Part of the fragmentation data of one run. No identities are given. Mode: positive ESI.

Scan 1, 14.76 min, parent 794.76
strong (>30%): 786.51 782.13 777.33 775.46 760.01 758.69 758.05 757.06 668.76 661.26 533.13
medium (5-30%): 783.65 759.05 755.02 748.65 718.76 711.00 697.88 637.26 634.17 543.36 370.26

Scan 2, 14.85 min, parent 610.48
strong (>30%): 595.16 594.56 594.22 592.60 592.18 591.30 590.67 588.66 586.01 582.72 573.76 572.67 464.99 455.64
medium (5-30%): 602.27 600.61 599.63 595.88 571.14 551.62 539.88 513.99

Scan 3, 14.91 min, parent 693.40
strong (>30%): 683.93 675.30 674.37 656.30 637.34 636.29 618.38 334.22
medium (5-30%): 685.13 684.41 657.34 646.80 646.29 641.31 640.29 638.28 633.99 600.27 543.28 486.27 335.19 203.25

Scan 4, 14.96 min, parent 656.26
strong (>30%): 646.68 646.27 640.21 639.68 639.27 638.70 638.39 637.38 636.40 632.20 628.88 628.26 621.71 619.60 618.40 615.13 604.26 599.15 590.83 526.11 425.76 407.26

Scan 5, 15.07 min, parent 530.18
strong (>30%): 522.20 521.06 519.68 517.64 514.17 513.18 512.44 511.77 511.19 510.33 505.65 505.01 499.29 497.13 494.02 493.26 493.06 492.25 486.33 409.64 394.77 263.22

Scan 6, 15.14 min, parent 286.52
strong (>30%): 270.23 269.25 267.17 241.20 132.53
medium (5-30%): 280.13 274.38 268.26 263.93 262.79 257.20 249.12 247.33 245.13 242.15 229.31 228.38 156.45 132.79 130.60 128.69 117.42

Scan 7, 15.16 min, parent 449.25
strong (>30%): 439.67 439.14 438.61 433.16 432.17 431.23 430.25 429.34 426.19 412.34 411.19 408.69 400.21 391.21 390.19 387.18 302.22 245.22 217.17
medium (5-30%): 415.27 411.60 188.25

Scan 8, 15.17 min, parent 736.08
strong (>30%): 726.00 725.49 724.26 720.15 719.07 718.39 717.92 717.26 716.68 711.26 710.38 700.61 699.48 698.60 698.21 682.79 653.76 555.76 528.38 522.88 413.17 302.13

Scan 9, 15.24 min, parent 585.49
strong (>30%): 579.79 577.13 575.15 570.89 568.10 567.23 566.33 556.23 550.26 547.91 546.63 545.27 540.26 526.14 524.33 469.00 455.16
medium (5-30%): 569.26 550.72 549.14 537.23 435.13

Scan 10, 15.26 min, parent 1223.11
strong (>30%): 1223.14 1222.86 1040.11
medium (5-30%): 1040.37 878.04
weak (<5%): 1041.07 878.27 716.00

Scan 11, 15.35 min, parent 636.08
strong (>30%): 625.51 620.28 619.31 618.71 617.67 617.27 616.19 615.26 608.26 607.51 605.03 600.14 599.79 598.90 596.22 594.78 588.38 552.13 459.26
medium (5-30%): 606.05 521.56 446.13

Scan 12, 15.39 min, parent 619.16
strong (>30%): 608.88 602.99 602.26 601.33 600.46 600.15 599.42 596.53 589.76 581.34 455.17
medium (5-30%): 611.77 603.27 592.47 582.00 573.45 554.60 537.76 536.26 513.15 467.64 371.22

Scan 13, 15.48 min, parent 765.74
strong (>30%): 759.01 756.80 755.91 754.88 748.59 747.81 747.31 746.34 745.90 734.76 729.84 727.91 720.34 717.88 703.92 689.31 683.70 674.39 664.38 663.76 566.14 526.13

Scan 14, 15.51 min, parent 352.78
strong (>30%): 330.31 329.39
medium (5-30%): 336.28 335.24 334.26 333.18 331.38 329.65 323.20 308.06
weak (<5%): 344.97 340.16 335.43 307.16

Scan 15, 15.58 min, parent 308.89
strong (>30%): 299.23 291.31 289.25 261.21 196.23
medium (5-30%): 303.38 300.13 295.13 292.12 290.87 290.05 289.57 280.94 277.76 267.14 265.99 264.10 262.16 243.25 242.13 235.22 176.26

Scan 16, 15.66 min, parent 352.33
strong (>30%): 329.34
medium (5-30%): 343.06 336.26 335.24 334.09 333.24 330.63 330.36 329.58
weak (<5%): 307.17

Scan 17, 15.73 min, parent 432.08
strong (>30%): 416.25 415.24 414.26 413.36 412.68 412.38 398.27 396.24 395.36
medium (5-30%): 424.25 423.63 421.78 414.52 413.60 393.00 387.16 386.15 378.28 320.90 318.90 299.20 229.31

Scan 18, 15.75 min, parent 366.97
strong (>30%): 350.19 349.25 348.27 321.13
medium (5-30%): 359.13 358.13 351.16 347.33 346.87 331.20 326.87 325.87 322.28 320.14 319.27 304.36 303.51 301.14 287.13 263.16 212.26 203.24

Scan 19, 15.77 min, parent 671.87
strong (>30%): 663.37 662.74 655.22 654.31 652.31 639.51 637.21 635.94 633.64 624.75 622.13 619.31 617.38 616.30 613.53 611.11 545.29 503.32 486.18 443.13 432.02 334.22

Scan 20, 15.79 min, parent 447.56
strong (>30%): 437.14 436.53 431.13 430.19 429.26 428.27 401.22 341.13 302.15 229.25
medium (5-30%): 432.03 429.52 416.83 411.35 410.17 402.16 374.22 345.26 333.19 316.17 307.76 263.16

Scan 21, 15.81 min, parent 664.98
strong (>30%): 655.25 654.29 645.31 608.42 607.39 551.37 334.21
medium (5-30%): 656.39 655.91 647.27 646.77 646.27 645.74 641.83 636.26 635.65 627.32 619.22 552.39 495.34 486.22 337.35

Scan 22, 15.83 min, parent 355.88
strong (>30%): 338.26 336.24 331.31 136.45
medium (5-30%): 349.08 347.14 339.53 339.24 337.25 335.37 331.57 321.18 320.43 311.18 309.13 308.23 301.14 287.12 269.08 268.21 250.21 194.27

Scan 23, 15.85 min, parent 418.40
strong (>30%): 400.53 400.26 399.26 384.27 382.23 366.29 303.19 264.19 263.19
medium (5-30%): 409.13 408.14 402.32 401.99 401.12 399.60 383.30 381.25 370.07 365.34 364.27 355.22 314.38

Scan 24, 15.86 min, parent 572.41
strong (>30%): 563.50 562.00 555.60 555.20 554.30 538.19 537.22 536.20 534.51 527.31 475.26 441.52 441.26 413.32 360.21 342.09 328.22
medium (5-30%): 561.13 556.19 554.62 540.36 530.24

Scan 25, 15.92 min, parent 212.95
strong (>30%): 206.21 205.70 197.16 196.16 195.20 194.38 183.43 173.17 167.36 166.32 165.67
medium (5-30%): 207.13 198.38 185.19 184.63 183.64 181.30 175.63 175.11 167.53 149.51 137.38

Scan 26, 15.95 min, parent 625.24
strong (>30%): 617.62 615.77 608.27 607.20 606.35 605.31 602.26 589.31 588.07 586.51 576.26 574.97 568.40 544.58 451.31
medium (5-30%): 592.38 591.40 590.52 588.80 579.25 549.76 362.23

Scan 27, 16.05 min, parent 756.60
strong (>30%): 739.72 736.39 712.37 711.92 711.47 689.34 647.40 607.32 520.31 457.94 388.17
medium (5-30%): 748.43 745.68 740.55 724.88 718.86 713.59 710.45 682.01 521.30 506.32 477.23

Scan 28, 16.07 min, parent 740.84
strong (>30%): 732.82 730.95 730.30 728.83 722.31 721.83 721.35 720.81 718.63 712.88 706.38 705.93 675.36 655.75 649.01 607.30 593.43 554.69 547.70 506.31 503.10 299.00

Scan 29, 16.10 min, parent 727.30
strong (>30%): 716.91 716.38 711.78 710.40 709.00 707.39 705.13 695.38 691.20 689.95 689.29 684.28 662.56 653.51 647.43 574.83 503.17
medium (5-30%): 717.36 690.38 555.08 426.27 334.19

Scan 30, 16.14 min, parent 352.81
strong (>30%): 329.35
medium (5-30%): 336.16 335.26 334.16 333.20 331.35 330.72 330.35 329.57 308.20 307.20
weak (<5%): 333.38 332.45 238.64 127.49

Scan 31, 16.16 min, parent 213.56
strong (>30%): 205.26 195.26 194.27 173.18
medium (5-30%): 211.96 203.01 198.41 196.09 195.60 185.12 184.37 183.13 179.38 177.38 173.98 173.46 169.38 167.35 158.22 142.12 141.31 123.38

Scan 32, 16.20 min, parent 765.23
strong (>30%): 755.83 720.93 720.44 689.35 520.41 477.21
medium (5-30%): 758.08 747.69 746.31 745.34 736.96 735.04 727.26 690.43 684.79 680.89 671.58 623.38 573.32 459.30 458.39 388.18

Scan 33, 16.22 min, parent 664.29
strong (>30%): 656.30 655.35 654.28 647.30 645.26 644.27 608.41 607.42 552.32 551.36 495.25 337.28 334.23
medium (5-30%): 655.90 637.88 629.88 627.34 626.34 620.24 496.37 486.30 335.28

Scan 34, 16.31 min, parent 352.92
strong (>30%): 329.34
medium (5-30%): 336.22 335.20 334.30 333.21 331.31 330.29 329.55 307.19
weak (<5%): 344.74 341.18 308.30

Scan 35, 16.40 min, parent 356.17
strong (>30%): 340.28 339.25 338.41 338.21 337.29 331.33 328.09 268.21 250.27 136.42
medium (5-30%): 347.61 347.17 339.62 335.63 334.83 331.70 311.14 309.17 303.16 251.22 235.33 136.65

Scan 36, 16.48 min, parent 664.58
strong (>30%): 655.78 655.40 654.24 646.30 645.27 607.43 552.41 551.40
medium (5-30%): 656.28 654.71 652.13 649.03 647.33 644.44 627.22 620.28 608.37 607.65 604.32 495.30 337.30 334.23

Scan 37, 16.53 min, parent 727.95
strong (>30%): 718.32 717.72 716.99 716.26 715.37 710.74 710.37 708.93 708.41 699.87 698.45 690.99 690.48 689.46 668.00 654.37 648.62 547.52 541.27 540.79 371.33 342.26

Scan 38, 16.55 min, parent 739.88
strong (>30%): 730.95 730.43 555.33 554.80 547.77
medium (5-30%): 731.85 731.48 728.95 722.78 722.44 721.90 721.43 720.29 680.89 661.54 647.47 574.82 548.29 546.15 503.12 385.28 370.31

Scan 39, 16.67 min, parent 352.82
strong (>30%): 329.35
medium (5-30%): 336.19 335.22 334.28 333.12 331.34 330.34 329.57 308.21

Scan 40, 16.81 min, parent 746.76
strong (>30%): 737.96 737.43 555.86 555.32 554.81
medium (5-30%): 732.69 729.79 729.07 728.52 709.90 677.43 661.52 581.77 556.31 547.71 546.24 520.35 506.19 502.26 498.45 384.39 366.31

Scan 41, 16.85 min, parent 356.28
strong (>30%): 338.25 268.18 250.22 136.41
medium (5-30%): 348.63 347.01 345.73 344.50 340.25 339.50 339.24 338.56 337.08 332.19 331.39 322.20 311.21 310.14 285.90 283.76 269.08 194.21

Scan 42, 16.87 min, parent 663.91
strong (>30%): 654.28 645.34 644.27 608.38 607.37 552.41 551.35 495.37
medium (5-30%): 656.32 655.43 653.40 652.26 647.89 643.11 635.89 630.11 627.46 626.41 553.39 496.19 337.34 334.17

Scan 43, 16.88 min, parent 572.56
strong (>30%): 555.31 554.33 553.21 442.37 441.28 413.28 360.24 342.19 328.20
medium (5-30%): 563.92 556.34 536.43 527.39 509.34 492.79 488.88 455.27 414.33 395.35 329.27 229.23 201.26

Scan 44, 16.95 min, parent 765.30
strong (>30%): 756.41 755.86 751.28 749.48 746.41 745.49 734.92 729.81 721.39 720.94 720.45 712.00 690.37 689.33 600.18 573.34 534.31 520.30 477.28 458.31 388.20
medium (5-30%): 728.27

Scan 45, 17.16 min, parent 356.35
strong (>30%): 340.29 338.28 250.20
medium (5-30%): 339.25 338.52 337.43 337.14 334.91 333.89 328.55 311.26 310.30 309.21 292.34 287.63 284.97 283.17 268.19 244.23 137.36 136.63 136.44

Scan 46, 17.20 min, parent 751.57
strong (>30%): 742.01 741.42 735.40 733.42 732.76 732.33 675.58 554.83 534.40 520.33 398.32
medium (5-30%): 744.45 740.82 736.77 720.70 687.25 686.41 591.94 558.85 529.20 521.41 506.32

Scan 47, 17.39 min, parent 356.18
strong (>30%): 340.32 339.31 338.26 331.32 250.18 136.38
medium (5-30%): 338.53 337.24 336.29 334.82 331.64 320.26 311.13 309.30 297.07 285.09 269.11 268.33 244.12 207.02 194.21 164.14

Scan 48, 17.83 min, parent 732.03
strong (>30%): 723.45 722.89 722.44 555.29 554.82 547.81 540.81
medium (5-30%): 721.41 718.42 714.45 712.31 704.92 661.46 652.77 646.65 573.91 566.84 548.32 541.83 541.35 385.26 384.34

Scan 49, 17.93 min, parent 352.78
strong (>30%): 329.36
medium (5-30%): 336.20 335.15 333.15 331.37 330.36 329.65
weak (<5%): 307.21

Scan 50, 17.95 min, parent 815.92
strong (>30%): 355.08
medium (5-30%): 806.92 805.49 805.02 801.51 799.43 798.87 798.33 797.32 792.88 778.56 777.85 776.95 735.92 722.76 711.36 682.63 593.63 503.11 356.09 285.03 269.02

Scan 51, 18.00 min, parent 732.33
strong (>30%): 723.88 723.44 722.91 722.34 555.31 554.82 548.25 547.81 541.31
medium (5-30%): 724.79 724.46 719.63 714.35 712.42 709.27 675.03 661.43 645.37 581.80 540.83 538.71 482.43

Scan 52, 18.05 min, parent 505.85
strong (>30%): 496.64 496.09 495.54 492.06 490.70 489.16 488.20 487.36 486.95 486.60 477.25 471.06 469.56 414.75
medium (5-30%): 498.63 493.87 490.88 472.16 460.30 458.20 418.51 299.08

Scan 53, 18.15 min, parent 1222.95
strong (>30%): 1223.09 1222.85 1040.14
medium (5-30%): 878.02
weak (<5%): 1124.01 1041.10 1040.38 879.06 715.99

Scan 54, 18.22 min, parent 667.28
strong (>30%): 659.93 658.38 658.15 657.70 650.51 649.89 649.48 648.27 647.75 647.42 641.76 641.14 637.33 630.31 619.31 570.79 554.52 508.58 429.10 404.30 386.25 359.01

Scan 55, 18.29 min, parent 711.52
strong (>30%): 702.79 702.29 695.46 692.20 651.78 639.50 637.15 576.78 576.23 567.77 567.22 444.11
medium (5-30%): 700.14 699.01 694.36 692.92 692.42 690.13 687.26 674.32 669.88 652.37

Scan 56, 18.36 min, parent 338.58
strong (>30%): 321.38 303.36
medium (5-30%): 327.13 322.65 322.38 321.64 320.26 304.33 303.68 302.25 268.34 254.45 237.27 208.18 135.49
weak (<5%): 300.84 282.40 247.28 212.37 207.44 177.34 163.41

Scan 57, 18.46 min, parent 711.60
strong (>30%): 703.26 702.80 702.26 696.01 695.30 688.63 686.38 657.29 651.79 616.88 576.80 576.22 568.29 567.77 567.28 444.11
medium (5-30%): 693.28 692.55 674.43 652.33 635.29 616.28

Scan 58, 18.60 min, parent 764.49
strong (>30%): 756.45 756.03 755.46 754.43 753.97 753.38 747.37 746.56 745.50 744.38 743.46 729.31 721.38 719.88 719.20 718.79 710.77 709.39 697.38 689.35 534.43 520.33

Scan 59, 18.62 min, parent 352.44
strong (>30%): 330.36 329.33
medium (5-30%): 336.29 335.27 334.26 333.20 329.53 306.12
weak (<5%): 332.58 331.29 308.23 259.31

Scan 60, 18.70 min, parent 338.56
strong (>30%): 321.37 303.40
medium (5-30%): 322.35 321.65 304.37 303.65 282.33 268.39 254.39 240.39 226.39 191.36 177.35 149.43
weak (<5%): 221.39 209.39 163.43 135.45

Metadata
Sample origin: Actinobacteria
MS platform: amaZon ETD
Preparation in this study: 1 L cultures in IPS-2 medium extracted with EtOAc or BuOH; 100 ug analysed by LC-MS/MS on amaZon ETD ion trap.
Medium: IPS-2
Strain: CNX657
Method: amaZon ETD ion trap
Extract: butanol
Project: actinomycete CNQ796, CNQ027, CNP993, CNP994, CNT335, CNX449, CNX657 extracts
Accession: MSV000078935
